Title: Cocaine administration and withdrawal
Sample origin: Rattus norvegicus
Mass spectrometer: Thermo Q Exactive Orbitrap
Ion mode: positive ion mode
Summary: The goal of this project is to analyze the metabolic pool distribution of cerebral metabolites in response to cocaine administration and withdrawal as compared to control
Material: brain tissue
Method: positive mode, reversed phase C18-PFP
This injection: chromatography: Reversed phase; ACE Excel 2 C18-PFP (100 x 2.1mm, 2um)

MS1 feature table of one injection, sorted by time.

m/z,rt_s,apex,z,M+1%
178.1,169,7.4e4,-,-
161.1,169,6.2e4,-,-
803.8,169,5.9e4,-,-
819.1,169,5.6e4,1,70
600.7,169,5.5e4,1,53
578.6,169,4.4e4,-,-
563.2,169,4.2e4,-,-
531.3,169,4.0e4,-,-
881.8,169,3.7e4,-,-
756.1,169,3.2e4,-,-
778.9,169,2.9e4,1,68
179.2,169,2.9e4,-,-
165.3,169,9.9e4,-,-
486.1,169,9.4e4,1,21
874.1,169,7.7e4,-,-
521.9,169,7.4e4,-,-
664.8,169,5.1e4,1,62
394.3,169,4.8e4,-,-
535.6,169,4.4e4,-,-
978.9,169,3.2e4,-,-
714.9,169,3.1e4,-,-
505.2,169,2.7e4,-,-
727.2,169,1.1e5,-,-
673.1,169,1.0e5,-,-
605.1,169,8.7e4,1,52
648.6,169,7.2e4,-,-
665.1,169,6.7e4,-,-
653.0,169,5.9e4,-,-
371.2,169,5.8e4,-,-
95.2,169,5.8e4,-,-
769.1,169,4.9e4,-,-
430.4,169,4.8e4,-,-
872.5,169,4.0e4,-,-
980.8,169,3.7e4,-,-
454.9,169,3.2e4,-,-
440.5,169,2.6e4,-,-
550.3,170,9.5e4,1,35
545.9,170,7.5e4,-,-
693.5,170,6.2e4,1,60
873.6,170,5.4e4,-,-
340.3,170,5.2e4,1,29
733.2,170,4.3e4,-,-
882.8,170,3.9e4,-,-
983.0,170,3.6e4,-,-
229.2,170,3.2e4,-,-
669.2,170,2.8e4,-,-
454.3,170,9.0e4,-,-
574.5,170,8.1e4,-,-
636.4,170,6.5e4,-,-
709.7,170,6.3e4,-,-
524.6,170,5.7e4,-,-
373.1,170,4.9e4,1,21
426.4,170,3.9e4,-,-
767.9,170,3.9e4,-,-
812.9,170,3.7e4,-,-
494.9,171,4.2e4,-,-
881.0,171,4.1e4,-,-
610.3,171,3.5e4,-,-
315.3,171,3.3e4,-,-
236.1,171,3.2e4,-,-
680.1,171,1.0e5,-,-
276.2,171,4.7e4,-,-
237.2,171,4.4e4,-,-
661.0,171,4.0e4,-,-
555.7,171,3.6e4,-,-
817.8,171,3.5e4,-,-
339.2,171,1.0e5,-,-
717.5,171,8.0e4,-,-
508.1,171,6.4e4,-,-
861.2,171,5.8e4,-,-
846.5,171,5.7e4,-,-
594.0,171,4.5e4,-,-
333.2,171,3.8e4,-,-
244.1,171,3.4e4,-,-
334.2,171,3.1e4,-,-
568.8,171,3.0e4,-,-
740.2,171,2.9e4,-,-
890.5,172,9.6e4,-,-
868.3,172,5.8e4,-,-
267.2,172,5.1e4,-,-
594.3,172,5.0e4,-,-
775.1,172,4.7e4,1,73
728.9,172,4.4e4,-,-
271.1,172,4.2e4,-,-
396.9,172,3.1e4,-,-
399.2,172,6.4e4,-,-
860.6,172,6.1e4,-,-
475.9,172,5.4e4,-,-
751.6,172,4.9e4,-,-
889.7,172,4.8e4,-,-
636.6,172,4.1e4,-,-
829.6,172,4.1e4,-,-
484.8,172,3.9e4,1,51
754.8,172,3.5e4,-,-
770.9,172,3.0e4,-,-
908.3,172,2.9e4,-,-
772.3,172,2.8e4,-,-
729.3,172,2.8e4,-,-
651.1,173,8.7e4,-,-
901.3,173,4.8e4,-,-
505.7,173,4.7e4,-,-
474.7,173,3.9e4,-,-
462.0,173,3.1e4,-,-
760.5,173,1.2e5,-,-
595.0,173,9.2e4,-,-
627.9,173,6.5e4,1,64
645.6,173,6.1e4,-,-
456.7,173,5.9e4,-,-
806.2,173,4.9e4,-,-
251.1,173,4.1e4,-,-
798.4,173,3.3e4,-,-
560.1,173,3.0e4,-,-
713.7,173,3.0e4,-,-
778.3,173,2.9e4,-,-
669.7,173,1.1e5,1,40
445.2,173,1.1e5,1,44
474.0,173,9.3e4,-,-
500.9,173,8.0e4,-,-
314.2,173,7.6e4,-,-
792.5,173,7.2e4,-,-
845.6,173,5.0e4,-,-
677.7,173,4.5e4,-,-
683.1,173,4.1e4,-,-
105.1,173,3.9e4,-,-
509.1,173,3.9e4,-,-
535.0,173,3.8e4,-,-
886.3,173,3.7e4,1,60
746.7,173,3.7e4,-,-
676.8,173,3.3e4,-,-
469.4,173,3.1e4,-,-
591.0,173,3.0e4,-,-
794.6,173,2.9e4,1,79
621.1,173,2.8e4,-,-
500.4,174,6.3e4,-,-
636.2,174,5.4e4,-,-
632.9,174,3.5e4,-,-
757.4,174,3.3e4,-,-
617.3,174,9.4e4,-,-
679.5,174,8.6e4,-,-
646.4,174,5.9e4,-,-
808.0,174,5.8e4,-,-
692.6,174,3.6e4,-,-
759.9,174,2.6e4,-,-
468.5,175,1.1e5,-,-
687.5,175,9.9e4,-,-
646.0,175,6.4e4,-,-
656.8,175,6.0e4,-,-
768.5,175,6.0e4,-,-
848.1,175,5.1e4,1,64
743.3,175,3.6e4,-,-
557.6,175,3.3e4,-,-
658.6,175,3.1e4,-,-
684.6,175,2.8e4,-,-
596.7,175,2.7e4,-,-
817.7,175,1.2e5,-,-
831.6,175,9.8e4,1,32
821.2,175,9.1e4,-,-
613.1,175,8.9e4,-,-
724.4,175,6.4e4,-,-
665.5,175,6.0e4,-,-
700.1,175,5.9e4,-,-
873.4,175,5.6e4,-,-
694.4,175,5.5e4,-,-
726.9,175,5.2e4,1,67
666.4,175,5.0e4,-,-
838.1,175,4.9e4,-,-
658.1,175,4.6e4,-,-
918.7,175,4.2e4,-,-
494.1,175,3.8e4,-,-
691.8,175,3.7e4,-,-
689.5,175,3.4e4,-,-
833.4,175,3.4e4,-,-
541.0,175,3.1e4,-,-
904.4,175,2.9e4,-,-
885.6,175,2.7e4,-,-
822.3,176,8.1e4,-,-
454.0,176,6.6e4,-,-
657.1,176,6.4e4,-,-
900.5,176,6.2e4,-,-
688.2,176,5.6e4,-,-
697.0,176,5.1e4,-,-
662.6,176,4.4e4,-,-
953.0,176,4.2e4,-,-
841.9,176,4.0e4,-,-
762.2,176,3.6e4,-,-
916.6,176,3.4e4,-,-
758.3,176,3.2e4,-,-
883.8,176,3.0e4,-,-
741.4,176,2.9e4,-,-
711.9,176,2.8e4,-,-
965.2,176,5.0e4,-,-
657.8,176,4.8e4,-,-
827.6,176,4.8e4,-,-
488.0,176,4.7e4,-,-
82.9,176,4.3e4,-,-
277.3,176,4.2e4,-,-
858.8,176,4.0e4,-,-
835.4,176,3.7e4,-,-
975.2,176,3.3e4,-,-
997.6,176,3.3e4,-,-
512.8,176,2.9e4,-,-
565.5,176,2.8e4,-,-
889.2,176,2.8e4,-,-
128.2,176,2.6e4,-,-
876.8,176,1.1e5,-,-
807.2,176,7.9e4,-,-
275.5,176,4.8e4,-,-
413.8,176,4.7e4,-,-
303.8,176,3.6e4,-,-
276.4,176,3.3e4,-,-
894.6,176,3.3e4,1,79
996.8,176,3.2e4,-,-
954.8,176,2.9e4,-,-
670.2,176,2.8e4,-,-
305.9,176,2.6e4,-,-
879.2,177,1.2e5,1,40
750.0,177,8.7e4,-,-
752.6,177,8.6e4,1,33
705.3,177,7.5e4,1,54
747.9,177,7.0e4,-,-
971.0,177,6.1e4,-,-
925.8,177,6.0e4,-,-
411.8,177,5.7e4,1,38
588.1,177,5.3e4,-,-
784.4,177,5.2e4,-,-
776.1,177,5.0e4,-,-
931.2,177,4.7e4,-,-
502.3,177,4.0e4,-,-
842.4,177,3.9e4,-,-
772.3,177,3.9e4,-,-
954.2,177,3.9e4,-,-
882.4,177,3.9e4,1,72
804.1,177,3.7e4,-,-
737.7,177,3.1e4,-,-
739.7,177,8.7e4,-,-
918.3,177,8.3e4,1,55
438.8,177,8.3e4,-,-
749.0,177,7.8e4,-,-
806.6,177,5.6e4,-,-
734.8,177,5.5e4,-,-
933.9,177,4.0e4,-,-
882.9,177,4.0e4,-,-
843.7,177,3.7e4,-,-
214.0,177,3.4e4,-,-
956.3,177,3.4e4,-,-
936.4,177,3.3e4,-,-
348.3,177,2.9e4,-,-
778.6,177,2.8e4,-,-
892.6,177,2.6e4,-,-
686.7,177,8.9e4,-,-
746.2,177,8.1e4,-,-
861.9,177,7.0e4,-,-
213.1,177,7.0e4,-,-
689.0,177,6.0e4,-,-
695.5,177,5.3e4,-,-
664.3,177,5.0e4,-,-
671.6,177,4.7e4,-,-
686.0,177,4.4e4,-,-
884.5,177,3.8e4,-,-
898.7,177,3.8e4,-,-
924.4,177,3.6e4,-,-
890.6,177,3.6e4,-,-
616.0,177,3.6e4,-,-
826.0,177,3.5e4,-,-
860.7,177,3.5e4,-,-
866.6,177,3.5e4,-,-
706.9,177,3.4e4,-,-
820.1,177,3.3e4,-,-
872.3,177,3.2e4,-,-
738.8,177,3.1e4,-,-
779.3,177,3.1e4,-,-
699.6,177,3.0e4,-,-
912.3,177,2.9e4,1,93
951.7,177,2.8e4,-,-
944.7,177,2.7e4,-,-
817.5,178,1.2e5,-,-
862.8,178,7.1e4,1,87
850.2,178,7.0e4,-,-
657.3,178,5.8e4,-,-
917.6,178,5.3e4,-,-
519.8,178,5.0e4,-,-
659.7,178,4.9e4,-,-
663.4,178,4.7e4,-,-
677.2,178,4.5e4,-,-
415.3,178,4.1e4,-,-
880.4,178,3.9e4,-,-
994.9,178,3.6e4,-,-
806.1,178,3.5e4,-,-
985.4,178,3.5e4,-,-
785.4,178,3.2e4,-,-
817.0,178,9.5e4,-,-
142.2,178,8.8e4,-,-
667.2,178,6.3e4,-,-
644.1,178,5.7e4,-,-
654.0,178,5.6e4,-,-
852.5,178,5.0e4,-,-
845.9,178,4.8e4,-,-
615.0,178,4.5e4,-,-
858.1,178,4.2e4,-,-
844.8,178,4.0e4,-,-
645.0,178,3.9e4,-,-
602.3,178,3.5e4,-,-
669.6,178,3.1e4,-,-
945.6,178,3.1e4,-,-
691.3,178,2.7e4,-,-
208.0,178,2.7e4,-,-
651.3,179,7.6e4,-,-
800.7,179,7.5e4,-,-
816.3,179,6.1e4,-,-
444.9,179,5.6e4,-,-
645.4,179,5.2e4,-,-
684.5,179,5.1e4,-,-
842.8,179,4.9e4,-,-
605.3,179,4.9e4,-,-
724.8,179,4.7e4,-,-
233.2,179,4.4e4,-,-
690.6,179,4.2e4,-,-
762.5,179,3.8e4,-,-
626.2,179,3.3e4,-,-
930.4,179,3.1e4,-,-
824.8,179,2.7e4,-,-
843.2,179,1.1e5,-,-
640.6,179,8.4e4,-,-
637.9,179,8.3e4,-,-
721.9,179,6.4e4,-,-
589.8,179,6.1e4,-,-
630.5,179,4.7e4,-,-
927.7,179,4.5e4,-,-
660.4,179,4.1e4,-,-
869.1,179,3.6e4,1,61
469.2,179,3.6e4,-,-
868.3,179,3.4e4,-,-
700.7,179,3.3e4,-,-
582.5,180,7.6e4,-,-
651.8,180,7.2e4,1,62
696.0,180,7.1e4,-,-
723.4,180,6.4e4,-,-
776.5,180,6.1e4,-,-
653.7,180,5.6e4,-,-
747.4,180,4.3e4,-,-
631.4,180,3.3e4,-,-
832.6,180,3.2e4,-,-
836.8,180,2.9e4,-,-
682.3,180,1.1e5,-,-
809.2,180,6.9e4,-,-
559.8,180,4.6e4,-,-
210.0,180,4.6e4,-,-
591.9,180,4.2e4,-,-
825.5,180,2.8e4,-,-
909.5,180,9.6e4,-,-
851.4,180,6.1e4,-,-
874.2,180,5.2e4,-,-
814.9,180,4.5e4,-,-
841.3,180,4.4e4,-,-
656.9,180,4.0e4,-,-
630.9,180,3.7e4,-,-
890.0,180,2.8e4,-,-
609.8,181,1.0e5,-,-
597.8,181,8.1e4,-,-
813.2,181,7.9e4,-,-
611.7,181,7.9e4,-,-
841.7,181,6.3e4,-,-
650.8,181,5.7e4,-,-
725.2,181,4.9e4,-,-
796.0,181,4.8e4,-,-
606.5,181,4.7e4,-,-
607.5,181,4.5e4,-,-
583.6,181,4.5e4,-,-
262.1,181,3.5e4,-,-
516.4,181,3.2e4,-,-
649.7,181,3.1e4,-,-
604.6,181,2.9e4,-,-
827.0,181,2.8e4,-,-
967.1,181,2.7e4,-,-
243.2,181,2.6e4,-,-
728.9,181,1.1e5,-,-
279.2,181,9.5e4,-,-
661.0,181,9.1e4,1,39
684.0,181,8.8e4,-,-
801.7,181,8.1e4,1,56
601.9,181,7.7e4,-,-
685.1,181,7.4e4,-,-
607.0,181,6.3e4,-,-
280.2,181,6.3e4,-,-
618.0,181,5.5e4,-,-
646.9,181,5.3e4,-,-
610.4,181,4.8e4,-,-
689.4,181,4.7e4,-,-
681.7,181,4.5e4,-,-
915.6,181,4.1e4,-,-
935.4,181,4.0e4,-,-
884.1,181,3.4e4,1,77
877.1,181,3.3e4,-,-
668.0,181,2.9e4,-,-
626.7,181,2.9e4,-,-
872.7,181,2.9e4,-,-
598.0,182,1.2e5,-,-
216.2,182,8.4e4,-,-
572.5,182,4.8e4,-,-
804.4,182,4.4e4,-,-
